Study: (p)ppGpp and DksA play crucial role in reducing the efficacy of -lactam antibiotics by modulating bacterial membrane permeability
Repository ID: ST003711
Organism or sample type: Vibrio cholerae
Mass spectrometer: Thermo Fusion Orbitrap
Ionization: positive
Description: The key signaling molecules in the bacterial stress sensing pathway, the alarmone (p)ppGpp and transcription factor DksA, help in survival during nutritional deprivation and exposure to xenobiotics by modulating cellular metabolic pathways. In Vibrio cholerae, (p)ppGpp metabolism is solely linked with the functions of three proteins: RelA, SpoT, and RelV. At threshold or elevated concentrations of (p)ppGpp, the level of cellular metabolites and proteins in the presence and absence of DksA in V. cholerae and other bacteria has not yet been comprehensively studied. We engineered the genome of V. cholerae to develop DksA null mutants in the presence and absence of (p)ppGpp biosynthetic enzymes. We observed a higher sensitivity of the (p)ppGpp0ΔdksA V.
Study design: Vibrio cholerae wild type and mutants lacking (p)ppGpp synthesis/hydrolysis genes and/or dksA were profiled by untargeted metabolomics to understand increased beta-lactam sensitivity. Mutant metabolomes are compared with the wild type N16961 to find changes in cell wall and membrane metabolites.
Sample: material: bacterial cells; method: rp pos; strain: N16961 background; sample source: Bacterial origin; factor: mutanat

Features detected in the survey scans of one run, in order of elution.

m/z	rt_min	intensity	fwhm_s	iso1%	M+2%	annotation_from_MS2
132.1496	0.52	3.5e5	7	-	-
119.0191	0.54	6.0e5	7	13	15
72.0810	0.54	5.1e5	7	-	-
84.9599	0.54	5.1e5	7	-	-
105.0035	0.54	5.0e5	7	14	16
89.1075	0.54	4.8e5	7	-	-
102.9704	0.54	4.1e5	7	-	-
86.9929	0.54	2.9e5	7	-	-
101.0085	0.54	2.2e5	7	-	-
116.9860	0.54	2.1e5	7	-	-
148.9758	0.54	1.8e5	7	-	-
132.9983	0.54	1.6e5	5	-	-
133.0347	0.54	1.5e5	5	-	-
285.1911	0.54	1.1e5	5	-	-
103.1231	0.54	1.1e5	7	-	-
147.0139	0.54	9.8e4	7	-	-
130.9653	0.54	9.0e4	5	-	-
134.9967	0.54	7.9e4	5	-	-
86.0966	0.54	7.6e4	5	-	-
301.1687	0.54	7.2e4	7	-	-
128.0194	0.54	4.9e4	5	-	-
239.1982	0.60	1.2e6	9	14	-
158.9641	0.60	9.8e5	5	-	-
297.2401	0.60	3.5e5	9	15	-
283.2244	0.60	2.0e5	9	15	-
136.0734	0.60	1.1e5	9	-	-
309.2037	0.60	1.0e5	9	-	-
161.0937	0.60	7.4e4	9	-	-
255.1567	0.60	6.8e4	9	-	-
216.9228	0.63	1.9e6	7	-	-
467.1021	0.63	2.4e5	9	28	21
393.0832	0.63	1.4e5	11	24	-
155.0679	0.63	1.2e5	9	-	-
255.1721	0.63	6.5e4	5	-	-
141.0887	0.63	5.5e4	12	-	-
313.2140	0.63	5.0e4	7	-	-
80.9480	0.66	1.1e6	7	-	-
142.9481	0.66	1.3e5	11	-	-
164.9300	0.66	1.2e5	7	-	-
175.1190	0.66	1.1e5	7	-	-
188.1758	0.69	1.7e5	5	-	-	N1-Acetylspermidine, C9H21N3O [M+H]+
283.0190	0.69	8.4e4	11	-	-
148.0605	0.72	6.4e6	5	5	-	C5H9NO4 [M+H]+
170.0425	0.72	7.6e5	5	-	-
130.0501	0.72	7.2e5	5	-	-
98.9843	0.72	2.9e5	9	-	-
102.0551	0.72	1.4e5	5	-	-	C4H8NO2+
84.0445	0.72	1.3e5	5	-	-
216.0632	0.72	1.1e5	7	-	-
147.0765	0.72	9.3e4	7	-	-
253.0084	0.72	7.5e4	7	-	-
118.0864	0.72	7.1e4	5	-	-
247.0578	0.72	7.0e4	5	-	-
90.0551	0.72	6.8e4	7	-	-
449.1158	0.72	4.6e4	7	-	-
391.1825	0.78	4.5e5	5	17	-
117.1024	0.78	3.8e5	5	-	-
196.0949	0.78	1.7e5	5	-	-
490.1768	0.78	9.5e4	5	-	-
244.0792	0.78	7.7e4	9	-	-
116.0708	0.81	5.3e5	7	-	-
235.0925	0.81	2.7e5	7	-	-
100.0758	0.81	1.4e5	7	-	-
608.0890	0.81	1.3e5	9	-	-
204.0867	0.81	1.2e5	7	-	-
222.0972	0.81	7.4e4	7	-	-
161.0922	0.81	6.3e4	7	-	-
365.1056	0.84	6.0e5	7	14	-
114.0915	0.84	4.6e5	23	7	-	C6H12NO+
360.1501	0.84	1.1e5	7	-	-
325.1130	0.84	1.1e5	7	-	-
268.0850	0.84	9.8e4	7	-	-
249.1081	0.84	8.2e4	5	-	-
347.0252	0.84	6.0e4	18	-	-
247.1289	0.84	5.8e4	5	-	-
245.1132	0.84	5.4e4	7	-	-
381.0795	0.84	5.0e4	9	-	-
277.1031	0.87	5.5e4	23	-	-
157.0108	0.93	1.7e5	11	5	-
189.0733	1.02	8.9e4	12	6	-
101.0033	1.05	4.0e5	12	3	7
231.6134	1.05	2.3e5	9	21	-
462.2195	1.05	2.1e5	9	-	-
157.0352	1.05	1.8e5	9	-	-	C4H13O2S2+
179.0171	1.05	5.4e4	9	-	-
245.1132	1.05	5.3e4	9	-	-
79.0214	1.08	3.1e6	9	2	5
247.1288	1.08	5.1e4	11	-	-
118.0864	1.11	8.1e5	11	7	-
72.0809	1.11	1.8e5	11	5	-
244.0928	1.14	2.0e5	12	9	-
136.0618	1.14	1.5e5	9	-	-	C5H6N5+
152.0569	1.17	7.6e5	9	6	-
395.1423	1.17	1.4e5	7	-	-
325.0881	1.17	1.2e5	7	-	-
303.1061	1.17	5.9e4	5	-	-
73.0650	1.17	5.8e4	35	-	-
370.0524	1.17	5.1e4	18	-	-
348.0706	1.19	1.0e6	18	11	1
364.0653	1.19	3.0e5	9	10	-
174.0386	1.19	2.1e5	9	7	-
396.1127	1.19	8.7e4	5	-	-
113.0347	1.22	4.6e5	9	5	1
245.0632	1.22	1.6e5	9	9	-
249.1081	1.22	9.5e4	14	-	-
231.0975	1.22	4.6e4	14	-	-
198.0373	1.25	6.7e4	11	-	-
176.0554	1.25	6.6e4	12	-	-
308.0911	1.31	2.6e5	14	10	4
139.0503	1.31	2.1e5	12	7	-
150.0585	1.34	5.8e5	9	6	-	Methionine, C5H11NO2S [M+H]+
133.0319	1.34	8.0e4	9	-	-	C5H9O2S+
124.0394	1.40	5.0e6	9	6	-
245.0632	1.58	1.1e5	11	8	-
123.0554	1.58	5.0e4	7	-	-
215.0162	1.61	1.1e5	12	6	-
216.1709	1.64	9.3e5	19	11	1	C10H22N3O2+
137.0459	1.73	1.4e6	11	6	-
295.0663	1.73	4.2e5	11	10	-	C10H8N8NaO2+
273.0843	1.73	2.1e5	9	11	-	C10H9N8O2+
159.0278	1.76	2.6e5	12	7	-
130.0500	1.82	1.2e5	12	7	-	C5H8NO3+
222.1570	2.02	7.3e4	197	-	-
248.0319	2.05	1.4e5	9	9	-	Pyridoxal 5'-phosphate, C8H10NO6P [M+H]+
332.0755	2.08	4.6e4	19	13	-
373.0982	2.17	1.7e5	195	-	-
202.1802	2.17	1.6e5	16	12	-	4-Hydroxy-1-(2-hydroxyethyl)-2,2,6,6-tetramethylpiperidine, C11H23NO2 [M+H]+
223.0637	2.20	1.8e5	193	8	-
206.0482	2.23	4.5e4	12	-	-	C7H12NO4S+
297.0825	2.35	1.1e5	193	-	-
73.0650	2.35	7.8e4	159	-	-
102.9704	2.35	7.2e4	182	-	-
267.0589	2.46	5.2e5	12	10	-
245.0769	2.46	4.4e5	12	10	1
511.1284	2.46	1.6e5	12	19	-
489.1465	2.46	1.0e5	12	19	-
182.0813	2.49	8.4e5	12	10	1	Tyrosine, C9H11NO3 [M+H]+
113.0347	2.49	3.8e5	14	5	-
165.0546	2.49	8.0e4	12	10	-
329.0293	2.49	7.0e4	16	12	-
136.0758	2.49	4.9e4	12	-	-	C8H10NO+
132.1021	2.58	9.4e5	11	7	-
86.0966	2.58	2.2e5	11	-	-
109.1013	2.64	5.6e4	221	-	-	C8H13+
137.1327	2.67	5.3e5	521	-	-
371.1015	2.70	1.0e6	195	-	-
372.1000	2.76	2.2e5	195	-	-
389.1119	2.76	7.6e4	190	24	-
155.1431	2.76	4.5e4	482	-	-
153.1275	2.79	4.4e5	267	-	-
121.0649	2.79	7.8e4	163	-	-
132.1020	2.82	2.4e6	9	7	-
86.0966	2.82	4.1e5	9	7	-
176.0376	2.88	8.0e4	12	6	6	C6H10NO3S+
138.1359	2.91	7.0e4	484	-	-
165.0910	2.91	4.4e4	14	-	-
99.0806	2.94	7.1e4	198	-	-	C6H11O+
154.1308	2.97	5.0e4	243	-	-
462.1467	2.97	4.3e4	429	33	22
259.0925	3.00	4.6e4	16	13	-
85.1013	3.03	5.5e4	282	-	-
307.0833	3.08	1.9e5	23	23	-
613.1594	3.08	4.4e4	25	24	10
446.1191	3.11	2.4e5	415	-	-
81.0700	3.11	1.6e5	495	9	-
165.0910	3.17	4.3e4	25	-	-
221.1537	3.20	4.8e5	195	-	-	C14H21O2+
127.1118	3.20	4.6e4	254	-	-	C8H15O+
447.1166	3.26	1.7e5	424	-	-
215.1390	3.29	4.5e4	9	-	-	C10H19N2O3+
445.1203	3.32	8.3e5	431	-	-
152.0568	3.50	2.0e5	9	7	-	C5H6N5O+
284.0990	3.50	2.0e5	9	12	-	C10H14N5O5+
239.1982	3.65	3.5e5	126	15	1
169.0472	3.73	1.6e5	7	-	-
380.1123	3.73	9.8e4	9	-	-
129.0547	3.73	6.6e4	9	-	-	C6H9O3+
268.1042	3.79	5.6e6	7	11	-
261.1445	3.79	1.3e5	7	-	-
136.0618	3.79	9.1e4	9	-	-
664.2310	3.79	5.8e4	7	-	-
194.1176	3.85	9.8e4	28	9	-
489.2305	3.85	7.3e4	5	-	-
559.1508	3.88	6.5e5	9	20	-	C20H24N8NaO10+
137.0459	3.91	5.1e6	7	6	-
269.0882	3.91	5.0e6	7	11	-
537.1693	3.91	4.9e6	7	-	-
552.1800	3.91	3.1e6	5	21	-
247.1289	3.91	2.3e5	7	10	-	Val-Glu, C10H18N2O5 [M+H]+
252.1091	3.91	1.7e5	7	-	-
353.0405	3.91	4.9e4	7	-	-
284.0991	3.94	1.0e7	7	11	1	C10H14N5O5+
152.0568	3.94	1.8e6	7	6	-
567.1906	3.94	6.0e5	7	22	-
285.0961	3.94	1.7e5	7	-	-
291.0700	3.97	3.6e5	11	10	-
574.1616	3.97	1.5e5	7	22	-
589.1726	3.97	5.0e4	5	-	-
306.0809	4.00	2.2e5	9	10	-
375.1147	4.06	2.2e5	7	-	-
268.1041	4.09	1.9e5	7	-	-	2'-Deoxyguanosine, C10H13N5O4 [M+H]+
290.0860	4.09	6.2e4	5	-	-
376.1017	4.12	9.0e4	7	-	-
664.2310	4.15	5.1e4	12	41	-
290.1711	4.18	4.6e4	11	-	-
217.1547	4.24	9.6e4	7	-	-	C10H21N2O3+
356.1202	4.26	6.6e4	14	14	-	C13H18N5O7+
263.0696	4.29	2.0e5	7	-	-	C9H15N2O5S+
285.0830	4.29	1.3e5	5	-	-
597.6782	4.32	4.3e5	9	41	-
608.6694	4.32	1.6e5	9	55	-
619.6605	4.32	8.5e4	11	45	-
573.1907	4.38	2.6e6	5	25	-	C22H34N2NaO14+
276.1080	4.38	2.3e6	7	13	1	C11H18NO7+
298.0900	4.38	1.3e6	9	12	-	C11H17NNaO7+
551.2085	4.38	4.3e5	5	-	-	C22H35N2O14+
314.0637	4.38	7.8e4	7	-	-
360.0603	4.38	6.5e4	5	-	-
321.1657	4.38	6.3e4	7	-	-
437.1768	4.38	6.1e4	7	-	-
186.0761	4.38	5.9e4	7	-	-
320.0717	4.41	5.3e4	7	-	-
166.0864	4.47	5.0e6	7	9	-
120.0810	4.47	7.1e5	7	10	-	C8H10N+
188.0682	4.47	7.1e4	7	-	-
384.7345	4.53	5.7e4	7	39	-
288.1918	4.56	2.2e5	5	12	-	C13H26N3O4+
298.1146	4.56	1.4e5	5	-	-
808.3572	4.59	8.2e4	7	-	-
367.6407	4.59	6.4e4	7	-	-
404.6823	4.59	5.0e4	7	-	-
318.2024	4.62	6.5e4	7	-	-	C14H28N3O5+
362.1922	4.62	5.2e4	7	-	-
525.1828	4.65	1.2e5	7	25	-
219.1339	4.65	9.7e4	7	-	-
243.1829	4.68	1.1e5	7	31	-
233.1496	4.71	7.4e4	5	-	-
648.2724	4.74	7.6e5	7	-	-	C26H42N5O14+
461.2244	4.74	6.4e4	7	-	-
260.1605	4.80	1.4e5	7	-	-	C11H22N3O4+
261.1445	4.86	1.5e5	14	12	-
255.0588	4.86	1.3e5	19	9	-	C8H12N2NaO6+
125.0390	4.86	5.5e4	213	-	-
233.0768	4.86	5.3e4	18	9	-
302.1963	4.88	5.4e5	7	15	-
163.9767	4.88	7.5e4	291	-	-
600.3103	4.88	7.0e4	5	63	-
220.1180	4.91	2.7e5	5	-	-	pantothenic acid, C9H17NO5 [M+H]+
242.0999	4.91	1.6e5	5	-	-
189.1234	4.91	5.8e4	7	-	-	C8H17N2O3+
209.0421	4.94	2.1e5	5	-	-
233.1497	4.94	2.1e5	5	-	-
169.0496	4.94	1.3e5	7	-	-
671.8520	4.94	9.9e4	7	66	-
247.1289	4.97	4.7e4	7	-	-	C10H19N2O5+
243.1830	5.00	1.8e5	7	33	-
261.1445	5.00	8.0e4	7	-	-
332.1817	5.03	4.8e4	7	35	-
360.2131	5.06	6.7e4	5	-	-	C16H30N3O6+
326.1098	5.12	1.6e6	7	14	-
719.3096	5.15	1.3e6	7	31	8
534.2771	5.15	2.6e5	7	24	-	C22H40N5O10+
231.1704	5.15	2.3e5	7	11	-
741.2916	5.15	1.6e5	5	32	-
401.7372	5.15	1.0e5	7	-	-
311.0988	5.18	1.1e6	7	13	-	C12H15N4O6+
333.0806	5.18	4.2e5	5	-	-	C12H14N4NaO6+
137.0459	5.18	9.6e4	5	-	-
229.1547	5.21	2.8e5	9	13	-
302.2075	5.27	1.6e5	7	17	-
730.2429	5.27	1.6e5	7	-	-
149.0026	5.30	9.7e4	269	-	-
221.1699	5.30	8.5e4	7	29	-
922.3892	5.30	7.4e4	5	-	-
487.7615	5.33	9.7e4	5	37	-
205.0973	5.45	8.9e5	7	12	-	Tryptophan, C11H12N2O2 [M+H]+
188.0707	5.45	2.9e5	5	-	-
227.0791	5.45	5.4e4	5	-	-
231.1704	5.48	1.4e5	7	13	-	ValylIsoleucine, C11H22N2O3 [M+H]+
293.1910	5.48	4.8e4	7	50	-
562.2722	5.51	4.5e4	7	-	-
549.0782	5.53	1.5e5	9	50	-
728.2272	5.53	1.3e5	7	37	-
364.6173	5.53	5.2e4	7	-	-
298.0971	5.56	7.9e5	7	12	4	5'-methylthioadenosine, C11H15N5O3S [M+H]+
473.2539	5.56	2.1e5	7	49	-
174.0220	5.65	5.0e4	9	-	-
362.1922	5.68	5.6e4	7	-	-	C15H28N3O7+
710.3525	5.71	4.6e4	5	73	-
383.1943	5.74	5.1e4	7	36	-
296.1356	5.77	1.3e6	7	13	-
396.5441	5.77	9.0e4	9	25	-
316.2119	5.80	1.1e5	7	-	-	C16H30NO5+
300.1918	5.80	7.2e4	9	19	-	C14H26N3O4+
231.1704	5.83	3.6e5	7	13	-	C11H23N2O3+
314.2075	5.83	6.4e4	7	16	-
371.2169	5.86	5.2e5	9	41	-
556.3216	5.86	1.6e5	9	58	-
343.7079	5.92	7.1e4	7	35	-
316.2232	6.07	8.3e4	7	-	-	C15H30N3O4+
786.1645	6.07	8.0e4	7	-	-
346.1974	6.10	8.1e5	7	17	-
417.2345	6.31	4.5e4	7	-	-
245.1860	6.33	6.7e4	5	-	-
417.5494	6.45	8.2e4	9	-	-
450.2167	6.45	5.0e4	7	46	-
665.3175	6.48	6.1e4	11	-	-
674.3722	6.51	6.6e4	5	-	-
349.1834	6.57	4.4e4	5	-	-
457.1120	6.60	2.4e5	7	-	-	flavin mononucleotide, C17H21N4O9P [M+H]+
334.1762	6.63	6.0e4	7	20	-
452.2300	6.66	7.8e4	9	74	-
245.1861	6.72	5.5e5	9	14	-
558.3135	6.72	7.6e4	7	-	-	C25H44N5O9+
541.2800	6.78	1.7e5	7	52	-
414.8971	6.78	1.1e5	11	65	-
745.3860	6.81	7.8e4	7	-	-
392.2181	6.81	4.9e4	9	-	-
359.2290	6.96	1.5e5	7	-	-	C16H31N4O5+
518.2823	6.98	6.1e4	11	21	-
238.0994	6.98	4.4e4	5	-	-
377.1457	7.13	1.4e5	5	20	-	Riboflavin, C17H20N4O6 [M+H]+
332.2181	7.13	1.0e5	9	18	-
399.1276	7.13	5.3e4	5	-	-
573.7933	7.19	6.2e4	7	51	-
501.2527	7.19	6.1e4	9	93	-
398.7557	7.19	4.8e4	7	33	-
360.2131	7.22	1.1e6	7	17	1	C16H30N3O6+
382.1950	7.22	5.3e4	7	-	-
446.2609	7.25	5.5e4	5	-	-
432.2805	7.25	5.0e4	7	-	-
443.7660	7.28	3.7e5	7	48	-
680.8464	7.34	5.5e4	7	74	-
544.3035	7.37	5.7e4	5	-	-
330.2388	7.43	6.0e4	7	-	-
239.0890	7.46	2.9e5	7	12	-
714.8576	7.46	2.4e5	5	-	-
217.1071	7.46	1.5e5	7	-	-	C10H17O5+
241.0682	7.58	9.5e4	7	-	-
425.2760	7.58	4.8e4	7	-	-	C21H37N4O5+
572.3291	7.58	4.5e4	7	-	-	C26H46N5O9+
586.6502	7.61	6.6e4	5	-	-
342.2388	7.61	5.5e4	11	21	-
87.0806	7.64	1.0e5	137	7	-	C5H11O+
231.1704	7.64	5.9e4	9	-	-	C11H23N2O3+
520.3330	7.64	4.3e4	7	-	-
771.3997	7.72	1.1e5	5	77	-
614.8143	7.75	8.3e4	7	72	-
360.2130	7.75	6.9e4	7	-	-
457.2481	7.75	4.4e4	9	-	-
875.4357	7.81	1.0e5	5	-	-
111.0806	7.81	9.2e4	18	8	-	C7H11O+
618.3248	7.81	6.9e4	7	-	-
199.0941	7.84	8.7e4	11	-	-
374.2287	7.84	6.3e4	9	17	-
344.2544	7.87	5.0e4	7	-	-
662.9138	7.90	9.2e4	11	81	-
442.2783	7.90	6.2e4	11	65	-
175.0358	7.90	5.1e4	18	-	-	C6H11N2S2+
347.2041	8.05	1.1e5	11	15	-
325.2222	8.05	4.4e4	11	15	-
218.2116	8.11	1.2e6	7	14	-
487.2189	8.11	7.0e5	7	26	-	C24H31N4O7+
321.1309	8.14	3.1e5	7	17	-
299.1490	8.14	6.3e4	7	-	-	C15H23O6+
167.1043	8.14	5.2e4	7	-	-
441.3073	8.17	5.3e4	9	22	-
116.9860	8.20	2.9e5	241	-	-
262.2377	8.20	1.9e5	5	17	-
142.1227	8.20	7.9e4	20	-	-	C8H16NO+
521.8291	8.20	4.7e4	5	48	-
304.2483	8.23	1.1e5	18	21	-	C16H34NO4+
185.1149	8.26	9.2e5	9	8	-
163.1330	8.26	3.8e5	9	9	-
107.0704	8.26	7.2e4	9	-	-
459.2814	8.26	4.8e4	7	-	-
223.1305	8.29	1.2e5	11	11	-
223.0940	8.31	5.6e4	7	-	-
791.8783	8.31	4.9e4	7	-	-
211.0941	8.37	1.8e5	7	9	-
103.0755	8.37	8.3e4	133	-	-
681.8360	8.37	5.9e4	7	61	-
171.1492	8.37	5.1e4	11	-	-
150.9689	8.40	1.1e5	89	-	-
217.0471	8.43	1.3e5	7	-	-
306.2639	8.43	8.8e4	14	16	-
163.0390	8.43	6.6e4	7	-	-
729.3961	8.43	5.1e4	5	-	-
197.0784	8.46	5.1e4	9	-	-
132.9583	8.55	2.3e5	133	3	-
164.9845	8.55	1.1e5	89	-	-
405.2460	8.55	9.0e4	9	19	-
83.0857	8.55	5.1e4	50	9	-	C6H11+
383.2640	8.58	4.5e4	9	27	-
118.9791	8.61	7.5e4	90	-	-
84.9599	8.64	1.2e5	502	-	-
213.1098	8.70	5.1e6	7	10	1
191.1279	8.70	1.8e6	7	11	1	C9H19O4+
73.0286	8.70	3.9e5	7	-	-
208.1544	8.70	3.1e5	7	13	-	C9H22NO4+
